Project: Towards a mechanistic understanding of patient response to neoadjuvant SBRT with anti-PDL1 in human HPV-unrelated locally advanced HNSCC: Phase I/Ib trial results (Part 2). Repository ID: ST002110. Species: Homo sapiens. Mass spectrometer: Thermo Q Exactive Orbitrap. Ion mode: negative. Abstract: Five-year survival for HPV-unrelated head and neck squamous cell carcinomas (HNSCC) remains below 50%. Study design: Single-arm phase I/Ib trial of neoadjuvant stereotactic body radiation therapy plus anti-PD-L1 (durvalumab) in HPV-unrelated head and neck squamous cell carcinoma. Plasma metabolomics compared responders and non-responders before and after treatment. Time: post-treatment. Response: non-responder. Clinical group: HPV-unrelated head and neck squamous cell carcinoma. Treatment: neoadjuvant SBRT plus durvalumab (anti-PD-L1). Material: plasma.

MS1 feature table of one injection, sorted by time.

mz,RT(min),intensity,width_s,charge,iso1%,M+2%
132.899,1.88,1.8e4,10,-,-,-
301.202,1.88,1.3e4,6,-,-,-
226.145,1.88,1.2e4,2,-,-,-
560.330,1.88,1.2e4,8,-,-,-
360.066,1.88,9.3e3,3,-,-,-
167.070,1.88,8.6e3,2,-,-,-
687.540,1.88,6.9e3,6,-,-,-
223.028,1.89,2.4e4,3,-,-,-
254.176,1.90,8.0e4,2,-,-,-
449.254,1.90,7.8e4,2,-,-,-
161.099,1.90,7.7e4,9,-,-,-
163.075,1.90,7.1e4,2,-,-,-
329.233,1.90,5.1e4,2,-,-,-
325.166,1.90,4.3e4,3,-,-,-
227.165,1.90,4.2e4,2,-,-,-
297.119,1.90,4.1e4,9,-,-,-
189.055,1.90,3.2e4,2,-,-,-
153.867,1.90,2.1e4,9,-,-,-
405.266,1.90,1.9e4,5,-,-,-
245.176,1.90,1.4e4,9,-,-,-
745.550,1.90,1.2e4,6,-,-,-
279.160,1.90,1.1e4,2,-,-,-
240.160,1.91,1.5e5,5,1,14,-
138.018,1.91,1.0e5,4,-,-,-
584.383,1.91,1.7e4,9,-,-,-
857.675,1.91,1.1e4,7,-,-,-
871.690,1.91,8.6e3,5,-,-,-
263.129,1.91,1.3e5,2,-,-,-
566.346,1.91,1.2e5,4,1,35,-
580.362,1.91,8.4e4,3,1,31,-
201.149,1.91,7.4e4,4,-,-,-
315.181,1.91,3.8e4,3,-,-,-
396.971,1.92,8.9e4,2,-,-,-
307.158,1.92,2.5e4,3,-,-,-
311.187,1.92,8.4e3,3,-,-,-
619.289,1.93,1.3e5,2,-,-,-
150.001,1.93,1.1e5,3,-,-,-
219.105,1.93,8.3e4,2,-,-,-
595.289,1.93,6.9e4,2,-,-,-
556.323,1.93,3.3e4,3,-,-,-
